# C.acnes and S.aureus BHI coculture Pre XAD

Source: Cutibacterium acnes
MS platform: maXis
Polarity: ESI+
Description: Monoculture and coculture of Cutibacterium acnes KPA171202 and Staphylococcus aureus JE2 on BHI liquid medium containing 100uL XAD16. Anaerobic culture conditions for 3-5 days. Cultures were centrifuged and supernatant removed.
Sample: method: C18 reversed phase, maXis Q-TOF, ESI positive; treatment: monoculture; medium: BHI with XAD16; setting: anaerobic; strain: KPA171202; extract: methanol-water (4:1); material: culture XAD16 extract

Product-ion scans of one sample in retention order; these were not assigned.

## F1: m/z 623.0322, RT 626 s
mass/charge:
623.0305,558.0154,541.0101,540.0048,478.9879,477.9894,475.9933,457.9843,455.9852,415.9747,413.9768,395.9661,393.9697,373.9627,351.9592,331.9526,289.9436,287.9467
int:
957,353,99,999,54,358,179,61,155,132,131,46,182,42,75,88,73,41

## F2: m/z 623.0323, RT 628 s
mass/charge:
623.0350,558.0192,541.0104,540.0084,477.9918,475.9961,457.9839,455.9889,415.9742,413.9804,393.9700,351.9616,331.9555,329.9618,290.9293,289.9442,269.9380
int:
999,324,112,995,378,213,69,205,131,127,229,74,94,43,45,71,45

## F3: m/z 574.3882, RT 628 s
mass/charge:
574.3873,572.3867,572.0340,571.4626,529.3619,465.2535,427.9834,411.2735,371.2373,253.0990,240.0543,229.1535,221.0394,215.1648,197.0806,193.1313,157.1218,156.0763,118.0872,117.0921,105.0747,99.0801
int:
999,127,116,51,61,49,62,53,160,61,50,51,61,235,64,48,325,81,107,59,79,52

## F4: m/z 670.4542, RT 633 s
mass/charge:
670.4526,621.4146,564.3907,563.3764,538.5340,537.5365,505.3358,447.2914,390.2565,389.2513,336.1458,331.2097,313.1940,300.3108,299.3045,290.1359,282.2798,281.2970,233.1725,186.1292,175.1363,117.0959
int:
999,270,152,182,477,677,251,519,160,375,197,150,218,300,739,160,503,198,195,200,160,247

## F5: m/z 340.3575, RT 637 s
mass/charge:
340.3566,338.2863,304.3164,294.1761,281.2093,278.0992,198.1820,163.1184,157.1302,150.1388,131.0656,121.1072,117.1177,116.1144,109.1058,105.0314,102.0861
int:
999,145,60,87,52,61,49,60,62,57,60,54,63,55,50,58,79

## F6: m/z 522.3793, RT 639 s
mass/charge:
167.0341,150.0268,149.0238,132.1024
int:
44,104,999,121

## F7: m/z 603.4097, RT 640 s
mass/charge:
603.4124,601.5333,601.4836,601.4182,489.3246,473.3173,471.1449,411.2758,377.1848,371.2414,353.2253,273.2108,234.0295,233.1949,215.1663,197.1237,157.1223,132.1005,116.0759,115.0784,113.1095,101.0989
int:
999,169,148,135,132,102,65,76,135,114,63,59,68,97,137,65,397,125,60,64,62,75

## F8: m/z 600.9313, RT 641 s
mass/charge:
599.4172,598.4437,598.1413,509.3784,505.3313,470.1438,447.2858,429.2824,425.3258,413.1431,411.2818,373.1906,371.2483,295.1884,274.2068,248.0634,215.1651,187.1473,158.1301,157.1223,115.0736,99.0817
int:
140,152,135,128,203,128,277,142,172,188,244,133,221,196,142,166,857,130,247,999,552,144

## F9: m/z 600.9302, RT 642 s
mass/charge:
545.3706,527.3436,487.3266,469.3202,429.2872,411.2654,371.2395,353.2328,331.2479,313.2021,273.2045,255.1586,233.1736,215.1646,206.1427,199.1415,195.0648,175.1304,158.1270,157.1224,117.0927,115.0781
int:
78,84,82,89,256,169,257,81,70,98,146,92,75,377,64,64,124,170,67,999,183,205

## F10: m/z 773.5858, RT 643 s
mass/charge:
773.5886,715.4935,714.5048,509.3468,353.1809,352.1772,220.1799,219.1750,203.1465,163.1158
int:
999,38,85,58,34,36,145,778,46,39

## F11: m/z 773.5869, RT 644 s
mass/charge:
773.5904,714.4959,511.3606,509.3388,455.3029,334.1637,220.1778,219.1741,163.1086
int:
999,62,68,50,55,39,165,927,91

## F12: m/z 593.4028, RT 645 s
mass/charge:
593.3999,591.3814,534.3860,533.3829,482.2827,481.2689,480.2595,479.2563,369.1602,353.2247,327.3328,313.1902,311.3128,310.3091,309.3222,214.0794,213.0766,195.0635,185.0827,175.1298,167.0712,157.1205
int:
999,155,64,293,79,205,108,70,102,65,180,75,112,793,90,104,377,82,69,81,76,79

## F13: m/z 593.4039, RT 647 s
mass/charge:
593.4033,591.3878,534.3942,533.3784,482.2930,481.2728,479.2709,477.3086,421.2578,371.2507,338.3467,327.3385,311.3145,310.3094,309.3241,225.1138,214.0807,213.0756,211.0622,195.0645,177.0550,173.1323
int:
999,313,81,96,72,73,109,82,86,84,90,266,335,873,177,72,77,670,104,139,82,68

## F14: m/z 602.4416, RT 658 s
mass/charge:
602.4330,600.4245,546.3538,544.3744,543.5228,491.3170,490.3134,488.2942,416.2433,378.1840,299.2997,282.2701,255.1150,227.0889,225.0783,222.9730,221.0727,209.0773,197.0788,168.1157,141.0534,102.0948
int:
999,197,81,55,68,155,352,60,56,101,75,65,57,53,78,53,78,52,52,52,62,68

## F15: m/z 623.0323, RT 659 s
mass/charge:
623.0316,558.0154,541.0095,540.0077,478.9885,477.9906,475.9958,457.9809,455.9853,415.9678,413.9758,395.9649,393.9728,373.9644,352.9400,351.9581,349.9655,331.9520,291.9421,289.9412,287.9496,245.9379
int:
869,246,122,999,49,396,203,78,168,99,139,43,223,72,43,92,47,128,42,52,58,43

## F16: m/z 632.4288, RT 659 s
mass/charge:
632.4295,630.5330,630.2680,629.5107,603.4080,545.3837,487.3228,371.2366,353.2332,331.2119,295.1897,273.2049,273.1667,255.1607,233.1725,229.1541,216.1754,215.1654,158.1247,157.1225,115.0753,99.0819
int:
999,33,29,29,40,30,52,78,42,32,33,29,29,53,60,48,32,69,63,256,71,45

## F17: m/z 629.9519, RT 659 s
mass/charge:
563.3661,546.3721,487.3239,447.2868,429.2848,371.2406,355.0717,354.2495,353.2410,295.1833,293.2009,273.2114,233.1718,216.1665,215.1615,206.1397,159.1391,158.1240,157.1217,137.1010,118.0927,115.0764
int:
99,95,138,95,155,178,241,113,97,200,103,127,319,96,403,194,148,134,999,154,121,127

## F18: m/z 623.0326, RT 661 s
mass/charge:
623.0309,558.0170,541.0087,540.0048,477.9897,475.9936,457.9847,455.9872,415.9710,413.9766,393.9724,373.9651,353.9584,351.9630,331.9533,329.9561,291.9410,289.9440,245.9402
int:
916,309,128,999,411,237,65,210,142,171,207,53,42,74,110,46,59,67,42

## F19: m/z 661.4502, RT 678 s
mass/charge:
661.4509,659.5097,659.4476,622.4189,552.3292,545.3734,489.3420,488.3180,430.2838,429.2955,353.2289,331.2413,273.2057,233.1718,216.1691,215.1628,177.1196,173.1281,158.1229,157.1237,136.0647,115.0762
int:
999,115,47,37,31,34,40,29,43,40,36,38,44,34,40,133,29,32,41,210,31,30

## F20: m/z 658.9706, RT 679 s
mass/charge:
644.4388,613.5537,586.4004,489.3518,468.3655,429.2820,411.2705,383.2413,372.2545,371.2437,309.2249,295.1862,287.1144,246.0692,235.1655,233.1759,215.1618,175.1364,159.1387,158.1297,157.1238,115.0763
int:
115,231,150,141,116,273,109,115,166,279,138,125,118,121,112,337,411,115,195,489,999,297

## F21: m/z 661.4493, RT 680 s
mass/charge:
661.4539,659.5082,658.5446,489.3567,487.3214,430.2818,405.2385,387.2524,372.2702,371.2368,353.2259,320.1537,293.1800,233.1681,216.1650,215.1630,177.1263,157.1235,136.0597,115.0741,100.0871,99.0833
int:
999,186,21,31,42,23,21,22,21,52,29,19,21,54,30,61,49,137,44,40,20,24

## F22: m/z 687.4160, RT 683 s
mass/charge:
687.4166,685.4364,685.3163,684.4326,631.5225,622.5207,355.0700,312.1914,299.0713,223.0630,127.1496,123.1180
int:
999,295,49,66,59,50,53,46,58,89,54,50

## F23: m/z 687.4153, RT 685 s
mass/charge:
687.4163,685.4320,481.2468,398.1137,306.3202,299.0637,241.1396,223.0603,220.1781
int:
999,167,61,55,42,61,42,62,42

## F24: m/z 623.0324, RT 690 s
mass/charge:
623.0349,602.0336,559.0280,558.0200,541.0171,540.0062,478.9848,477.9917,475.9911,455.9849,415.9702,413.9779,393.9653,353.9516,352.9543,331.9552,309.9665,291.9396,290.9272,289.9441,288.9389,287.9448
int:
860,58,102,353,126,999,67,181,195,190,138,99,199,84,70,191,54,74,82,116,60,82

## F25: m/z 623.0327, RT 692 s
mass/charge:
558.0086,541.0009,540.0014,478.9808,477.9857,475.9865,457.9941,455.9954,415.9705,413.9794,393.9702,391.9611,354.9539,353.9478,352.9480,351.9630,333.9807,331.9500,287.9517,246.9159,125.9937,123.9962
int:
353,245,999,151,906,334,137,296,168,251,352,122,174,131,143,243,107,280,210,176,103,117

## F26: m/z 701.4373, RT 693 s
mass/charge:
701.4271,699.2979,381.2413,368.1116,360.1813,351.2706,331.2014,309.0985,295.2271,287.1581,263.1364,204.0875,191.1414,184.0860,168.0540
int:
999,57,43,45,46,52,42,42,42,42,76,44,50,60,47

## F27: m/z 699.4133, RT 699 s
mass/charge:
699.4135,697.3560,697.2966,679.4366,611.2220,567.3151,273.0791,183.0526
int:
999,60,63,58,50,57,51,54

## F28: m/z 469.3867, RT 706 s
mass/charge:
469.3860,467.1694,344.9685,314.1501,284.1309,238.0350,213.1109,189.0184,151.1176,140.0710,133.0906
int:
999,62,49,37,38,37,39,56,42,39,44

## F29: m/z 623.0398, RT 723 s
mass/charge:
558.0110,541.0159,540.9833,539.9948,538.0024,478.9741,477.9824,475.9898,457.9827,455.9807,413.9687,395.9589,393.9702,371.9660,353.9508,351.9566,331.9488,329.9545,291.9206,248.9872,247.9231,224.9822
int:
520,109,96,999,115,100,350,212,130,229,189,125,289,98,160,164,212,90,81,96,89,139

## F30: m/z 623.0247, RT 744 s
mass/charge:
621.4556,558.0185,541.0233,540.1639,540.0403,540.0038,539.9345,477.9835,476.0082,475.9713,455.9829,415.9745,395.9655,393.9675,373.9703,351.9816,350.9545,324.1339,193.1161,176.0571,172.9774,123.0741
int:
389,615,449,241,999,957,291,802,229,309,327,294,250,523,220,264,264,267,223,214,223,238

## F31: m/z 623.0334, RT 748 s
mass/charge:
623.0381,621.4694,558.0203,540.0027,505.1502,477.9931,476.0065,475.9686,457.9911,455.9854,415.9824,413.9473,393.9681,373.9769,351.9542,331.9464,311.9426,292.9579,289.9461,251.0773,221.1049,111.1115
int:
986,125,484,999,95,488,194,173,145,240,245,179,362,115,192,210,125,114,227,102,99,118

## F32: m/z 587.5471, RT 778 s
mass/charge:
587.5486,482.2016,428.0621,369.1302,349.2749,313.0871,278.2043,177.0813,165.0027,97.1046
int:
999,26,33,24,23,26,26,29,29,28

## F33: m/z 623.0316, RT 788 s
mass/charge:
623.0319,559.0153,558.0170,541.0093,540.0057,478.9896,477.9877,475.9947,457.9841,455.9876,415.9757,413.9760,395.9647,393.9694,373.9649,351.9623,331.9533,291.9378,290.9279,289.9438,269.9371,204.9720
int:
999,50,324,133,969,52,440,226,89,207,150,143,50,251,50,88,134,44,54,105,44,45

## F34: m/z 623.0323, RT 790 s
mass/charge:
623.0321,558.0161,541.0064,540.0052,478.9884,477.9896,475.9924,457.9808,455.9873,415.9714,413.9768,395.9671,393.9695,351.9586,333.9487,331.9550,290.9270,289.9437,287.9468,269.9370
int:
999,326,118,976,43,376,240,58,185,129,142,54,200,78,39,94,45,61,43,41

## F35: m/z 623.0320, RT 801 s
mass/charge:
623.0317,559.0170,558.0164,541.0082,540.0057,478.9864,477.9890,475.9933,457.9825,455.9856,415.9709,413.9781,395.9680,393.9696,373.9635,353.9557,351.9606,331.9534,329.9602,291.9401,289.9438,287.9474
int:
979,41,355,144,999,55,424,244,70,203,168,161,56,238,44,54,92,125,53,61,73,45

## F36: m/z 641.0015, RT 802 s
mass/charge:
622.0266,617.3208,607.2891,604.4550,603.0301,602.0165,555.0298,550.9573,540.1956,536.4996,511.3279,494.7615,461.7531,443.9483,281.8970,249.0850,244.1312,235.1538,214.9064,210.0218,147.0773,95.0812
int:
393,173,147,207,301,999,154,179,154,149,179,175,145,184,145,184,250,145,173,154,181,209

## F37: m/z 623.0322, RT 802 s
mass/charge:
623.0322,558.0164,541.0097,540.0060,478.9904,477.9899,475.9933,457.9846,455.9865,415.9725,413.9773,395.9654,393.9708,353.9531,351.9600,331.9535,329.9555,289.9413,287.9479,269.9370
int:
890,304,115,999,46,380,236,70,209,131,150,47,220,45,104,129,45,80,42,45

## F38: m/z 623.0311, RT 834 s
mass/charge:
623.0330,558.0163,541.0090,540.0066,478.9873,477.9895,475.9939,457.9838,455.9870,415.9726,413.9775,395.9665,393.9709,373.9637,353.9538,351.9601,331.9546,291.9404,290.9298,289.9437
int:
956,365,110,999,48,381,220,50,216,138,122,41,209,47,42,74,124,42,41,59

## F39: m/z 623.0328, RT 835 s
mass/charge:
623.0314,559.0214,558.0170,541.0081,540.0058,478.9863,477.9890,475.9921,457.9830,455.9869,415.9717,413.9780,393.9704,373.9654,353.9569,351.9597,331.9527,289.9422
int:
999,39,325,124,962,51,369,227,63,192,132,139,219,47,44,69,114,67
